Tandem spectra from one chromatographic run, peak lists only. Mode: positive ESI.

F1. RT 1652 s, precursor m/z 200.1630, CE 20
| m/z | rel. int. |
|---|---|
| 95.0850 | 999 |

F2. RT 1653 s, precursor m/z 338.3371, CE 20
| m/z | rel. int. |
|---|---|
| 338.3411 | 999 |

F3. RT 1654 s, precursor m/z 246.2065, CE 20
| m/z | rel. int. |
|---|---|
| 246.2042 | 999 |

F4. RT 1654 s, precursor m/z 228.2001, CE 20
| m/z | rel. int. |
|---|---|
| 109.1007 | 431 |
| 97.1005 | 174 |
| 95.0853 | 999 |
| 83.0855 | 291 |
| 81.0698 | 486 |
| 69.0694 | 303 |
| 67.0539 | 370 |

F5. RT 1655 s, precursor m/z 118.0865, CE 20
| m/z | rel. int. |
|---|---|
| 118.0864 | 999 |

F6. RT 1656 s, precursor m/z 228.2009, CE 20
| m/z | rel. int. |
|---|---|
| 193.1560 | 100 |
| 175.1461 | 140 |
| 109.1009 | 350 |
| 97.1008 | 158 |
| 95.0852 | 999 |
| 85.0642 | 120 |
| 83.0851 | 351 |
| 81.0694 | 442 |
| 69.0695 | 255 |
| 67.0542 | 307 |

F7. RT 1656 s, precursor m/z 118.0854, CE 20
| m/z | rel. int. |
|---|---|
| 72.0800 | 999 |

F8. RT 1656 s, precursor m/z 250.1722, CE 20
| m/z | rel. int. |
|---|---|
| 250.1772 | 999 |

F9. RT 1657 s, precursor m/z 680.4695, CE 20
| m/z | rel. int. |
|---|---|
| 664.4534 | 591 |
| 663.4540 | 999 |
| 607.3864 | 251 |

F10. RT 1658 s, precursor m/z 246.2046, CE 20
| m/z | rel. int. |
|---|---|
| 246.2047 | 999 |

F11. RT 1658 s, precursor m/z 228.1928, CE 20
| m/z | rel. int. |
|---|---|
| 193.1574 | 119 |
| 175.1467 | 188 |
| 111.0791 | 105 |
| 109.1003 | 468 |
| 97.1013 | 247 |
| 97.0641 | 108 |
| 96.0881 | 125 |
| 95.0851 | 999 |
| 83.0850 | 310 |
| 81.0692 | 507 |
| 69.0693 | 127 |
| 67.0541 | 304 |

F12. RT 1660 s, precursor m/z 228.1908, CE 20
| m/z | rel. int. |
|---|---|
| 193.1576 | 168 |
| 175.1457 | 276 |
| 111.0801 | 130 |
| 109.1003 | 664 |
| 97.1009 | 231 |
| 96.0893 | 163 |
| 95.0851 | 999 |
| 83.0846 | 363 |
| 81.0693 | 436 |
| 69.0695 | 190 |
| 67.0542 | 418 |

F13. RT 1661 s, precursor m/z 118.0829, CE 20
| m/z | rel. int. |
|---|---|
| 118.0850 | 999 |

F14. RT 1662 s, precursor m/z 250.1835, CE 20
| m/z | rel. int. |
|---|---|
| 250.1759 | 999 |

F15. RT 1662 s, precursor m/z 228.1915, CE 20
| m/z | rel. int. |
|---|---|
| 193.1584 | 130 |
| 175.1465 | 203 |
| 109.1008 | 656 |
| 97.1008 | 244 |
| 96.0879 | 151 |
| 95.0854 | 999 |
| 93.0682 | 128 |
| 83.0851 | 350 |
| 81.0698 | 545 |
| 69.0699 | 227 |
| 67.0538 | 570 |

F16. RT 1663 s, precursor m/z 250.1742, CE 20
| m/z | rel. int. |
|---|---|
| 250.1770 | 999 |

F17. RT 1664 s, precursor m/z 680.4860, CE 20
| m/z | rel. int. |
|---|---|
| 664.4571 | 631 |
| 663.4550 | 999 |

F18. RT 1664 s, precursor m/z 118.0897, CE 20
| m/z | rel. int. |
|---|---|
| 118.0850 | 999 |

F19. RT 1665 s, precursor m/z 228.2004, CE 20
| m/z | rel. int. |
|---|---|
| 211.1666 | 107 |
| 193.1575 | 190 |
| 175.1466 | 247 |
| 109.1011 | 425 |
| 97.1008 | 214 |
| 95.0852 | 999 |
| 83.0846 | 312 |
| 81.0696 | 455 |
| 69.0695 | 210 |
| 67.0539 | 338 |

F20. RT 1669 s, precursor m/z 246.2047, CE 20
| m/z | rel. int. |
|---|---|
| 246.2062 | 999 |

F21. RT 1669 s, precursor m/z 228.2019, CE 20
| m/z | rel. int. |
|---|---|
| 193.1570 | 136 |
| 175.1453 | 241 |
| 109.1008 | 605 |
| 97.1008 | 194 |
| 95.0853 | 999 |
| 83.0856 | 420 |
| 81.0698 | 509 |
| 69.0701 | 178 |
| 67.0541 | 446 |

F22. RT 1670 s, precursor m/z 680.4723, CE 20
| m/z | rel. int. |
|---|---|
| 664.4593 | 483 |
| 663.4570 | 999 |
| 607.3960 | 220 |

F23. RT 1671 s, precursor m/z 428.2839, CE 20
| m/z | rel. int. |
|---|---|
| 394.2415 | 217 |
| 393.2393 | 999 |
| 314.2769 | 185 |
| 313.2735 | 903 |
| 239.2355 | 185 |
| 155.0093 | 464 |

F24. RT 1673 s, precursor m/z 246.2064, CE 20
| m/z | rel. int. |
|---|---|
| 246.2035 | 999 |

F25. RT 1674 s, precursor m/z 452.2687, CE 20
| m/z | rel. int. |
|---|---|
| 419.2533 | 925 |
| 417.2397 | 743 |
| 339.2889 | 624 |
| 337.2726 | 999 |
| 263.2351 | 449 |
| 155.0084 | 702 |

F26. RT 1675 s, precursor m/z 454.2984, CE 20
| m/z | rel. int. |
|---|---|
| 419.2557 | 614 |
| 417.2387 | 336 |
| 339.2903 | 738 |
| 337.2723 | 999 |
| 263.2348 | 254 |
| 155.0086 | 866 |

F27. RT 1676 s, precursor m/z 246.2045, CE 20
| m/z | rel. int. |
|---|---|
| 246.2054 | 999 |
| 88.0751 | 423 |

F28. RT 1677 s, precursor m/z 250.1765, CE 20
| m/z | rel. int. |
|---|---|
| 250.1767 | 999 |
| 149.0206 | 980 |

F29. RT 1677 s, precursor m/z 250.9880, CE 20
| m/z | rel. int. |
|---|---|
| 250.1791 | 999 |

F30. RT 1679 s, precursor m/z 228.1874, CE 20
| m/z | rel. int. |
|---|---|
| 175.1464 | 256 |
| 109.1004 | 566 |
| 97.1012 | 249 |
| 95.0849 | 999 |
| 83.0848 | 431 |
| 81.0697 | 352 |
| 69.0694 | 291 |
| 67.0539 | 462 |

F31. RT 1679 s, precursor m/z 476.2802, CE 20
| m/z | rel. int. |
|---|---|
| 361.2718 | 787 |
| 287.2383 | 999 |
| 250.1768 | 833 |

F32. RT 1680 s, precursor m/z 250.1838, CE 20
| m/z | rel. int. |
|---|---|
| 250.1765 | 999 |

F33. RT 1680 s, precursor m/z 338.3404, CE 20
| m/z | rel. int. |
|---|---|
| 338.3401 | 999 |

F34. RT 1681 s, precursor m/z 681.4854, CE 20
| m/z | rel. int. |
|---|---|
| 664.4602 | 514 |
| 663.4553 | 999 |
| 607.3902 | 295 |

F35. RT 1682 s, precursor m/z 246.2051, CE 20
| m/z | rel. int. |
|---|---|
| 246.2054 | 999 |

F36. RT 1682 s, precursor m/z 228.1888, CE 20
| m/z | rel. int. |
|---|---|
| 193.1577 | 151 |
| 175.1467 | 130 |
| 111.0792 | 107 |
| 109.1007 | 489 |
| 97.1016 | 228 |
| 95.0853 | 999 |
| 83.0851 | 356 |
| 81.0696 | 526 |
| 71.0488 | 105 |
| 69.0695 | 246 |
| 67.0539 | 377 |

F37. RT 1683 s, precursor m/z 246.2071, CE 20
| m/z | rel. int. |
|---|---|
| 246.2047 | 999 |

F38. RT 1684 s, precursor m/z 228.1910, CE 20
| m/z | rel. int. |
|---|---|
| 193.1571 | 155 |
| 175.1458 | 240 |
| 111.0810 | 123 |
| 109.1010 | 453 |
| 97.1016 | 310 |
| 95.0847 | 999 |
| 93.0698 | 126 |
| 83.0849 | 445 |
| 81.0695 | 411 |
| 69.0692 | 261 |
| 67.0538 | 369 |

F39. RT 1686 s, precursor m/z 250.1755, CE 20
| m/z | rel. int. |
|---|---|
| 250.1762 | 999 |

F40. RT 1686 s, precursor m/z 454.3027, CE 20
| m/z | rel. int. |
|---|---|
| 421.2709 | 271 |
| 419.2548 | 838 |
| 417.2405 | 530 |
| 341.3021 | 332 |
| 340.2953 | 270 |
| 339.2886 | 630 |
| 338.2763 | 281 |
| 337.2732 | 999 |
| 263.2352 | 367 |
| 173.0177 | 419 |
| 155.0093 | 921 |

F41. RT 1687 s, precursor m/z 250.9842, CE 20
| m/z | rel. int. |
|---|---|
| 250.1759 | 999 |

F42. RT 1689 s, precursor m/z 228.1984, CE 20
| m/z | rel. int. |
|---|---|
| 175.1464 | 235 |
| 109.1007 | 591 |
| 97.1011 | 215 |
| 95.0853 | 999 |
| 93.0685 | 160 |
| 83.0852 | 491 |
| 81.0697 | 472 |
| 69.0693 | 236 |
| 67.0537 | 447 |

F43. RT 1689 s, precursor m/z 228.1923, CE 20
| m/z | rel. int. |
|---|---|
| 211.1684 | 132 |
| 175.1460 | 320 |
| 123.1155 | 147 |
| 119.0853 | 160 |
| 109.1007 | 672 |
| 97.1009 | 250 |
| 95.0851 | 999 |
| 83.0844 | 360 |
| 81.0696 | 512 |
| 69.0691 | 248 |
| 67.0541 | 383 |

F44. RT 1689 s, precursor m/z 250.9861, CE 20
| m/z | rel. int. |
|---|---|
| 250.1747 | 999 |

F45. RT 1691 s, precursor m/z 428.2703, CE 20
| m/z | rel. int. |
|---|---|
| 393.2389 | 981 |
| 314.2784 | 283 |
| 313.2730 | 999 |
| 155.0086 | 572 |
| 98.9835 | 161 |

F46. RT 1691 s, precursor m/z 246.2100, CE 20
| m/z | rel. int. |
|---|---|
| 246.2046 | 999 |

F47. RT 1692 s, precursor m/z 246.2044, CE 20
| m/z | rel. int. |
|---|---|
| 246.2057 | 999 |
| 88.0762 | 423 |

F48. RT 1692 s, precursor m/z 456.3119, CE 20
| m/z | rel. int. |
|---|---|
| 421.2714 | 396 |
| 419.2559 | 671 |
| 339.2883 | 999 |
| 155.0086 | 587 |

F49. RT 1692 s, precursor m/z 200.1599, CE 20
| m/z | rel. int. |
|---|---|
| 95.0857 | 733 |
| 81.0695 | 999 |

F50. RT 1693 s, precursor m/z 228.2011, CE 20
| m/z | rel. int. |
|---|---|
| 193.1563 | 135 |
| 175.1470 | 224 |
| 109.1006 | 489 |
| 97.1005 | 261 |
| 95.0855 | 999 |
| 83.0854 | 328 |
| 81.0698 | 423 |
| 69.0701 | 189 |
| 67.0540 | 382 |

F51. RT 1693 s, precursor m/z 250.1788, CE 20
| m/z | rel. int. |
|---|---|
| 250.1772 | 999 |

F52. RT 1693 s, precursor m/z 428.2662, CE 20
| m/z | rel. int. |
|---|---|
| 394.2419 | 208 |
| 393.2379 | 928 |
| 314.2760 | 184 |
| 313.2727 | 999 |
| 155.0094 | 493 |

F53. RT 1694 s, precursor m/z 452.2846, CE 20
| m/z | rel. int. |
|---|---|
| 419.2543 | 667 |
| 417.2370 | 482 |
| 339.2894 | 626 |
| 338.2772 | 248 |
| 337.2741 | 999 |
| 263.2360 | 334 |
| 173.0189 | 312 |
| 155.0092 | 693 |
| 98.9845 | 240 |

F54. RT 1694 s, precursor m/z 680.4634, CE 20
| m/z | rel. int. |
|---|---|
| 664.4582 | 568 |
| 663.4505 | 999 |
| 607.3875 | 238 |

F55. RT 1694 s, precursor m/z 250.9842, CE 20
| m/z | rel. int. |
|---|---|
| 250.1759 | 999 |

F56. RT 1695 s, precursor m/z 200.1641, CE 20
| m/z | rel. int. |
|---|---|
| 95.0865 | 999 |
| 81.0697 | 875 |

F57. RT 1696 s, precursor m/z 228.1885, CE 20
| m/z | rel. int. |
|---|---|
| 175.1463 | 212 |
| 111.0804 | 126 |
| 109.1007 | 490 |
| 97.1013 | 160 |
| 95.0852 | 999 |
| 83.0848 | 364 |
| 81.0692 | 372 |
| 69.0694 | 230 |
| 67.0544 | 384 |

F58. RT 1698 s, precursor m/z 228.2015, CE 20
| m/z | rel. int. |
|---|---|
| 193.1569 | 188 |
| 175.1469 | 180 |
| 109.1013 | 540 |
| 97.1012 | 217 |
| 96.0884 | 155 |
| 95.0852 | 999 |
| 83.0854 | 268 |
| 81.0694 | 431 |
| 69.0697 | 338 |
| 67.0538 | 418 |

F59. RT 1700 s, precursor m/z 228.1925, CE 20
| m/z | rel. int. |
|---|---|
| 175.1462 | 168 |
| 123.1155 | 148 |
| 109.1009 | 488 |
| 97.1013 | 245 |
| 95.0847 | 999 |
| 83.0849 | 260 |
| 81.0695 | 471 |
| 69.0694 | 223 |
| 67.0537 | 343 |

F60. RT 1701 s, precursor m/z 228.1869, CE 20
| m/z | rel. int. |
|---|---|
| 175.1457 | 200 |
| 109.1006 | 447 |
| 97.1015 | 162 |
| 95.0851 | 999 |
| 83.0851 | 285 |
| 81.0697 | 427 |
| 69.0695 | 190 |
| 67.0536 | 437 |

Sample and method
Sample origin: Homo sapiens
Instrument: Bruker Impact II QqTOF
Study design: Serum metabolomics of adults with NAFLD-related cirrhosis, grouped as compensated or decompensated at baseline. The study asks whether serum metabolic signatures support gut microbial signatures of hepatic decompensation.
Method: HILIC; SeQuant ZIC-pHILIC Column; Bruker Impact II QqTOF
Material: serum
Clinical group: compensated NAFLD-related cirrhosis
Run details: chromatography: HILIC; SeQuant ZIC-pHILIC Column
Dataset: Cirrhosis-related metabolomics study
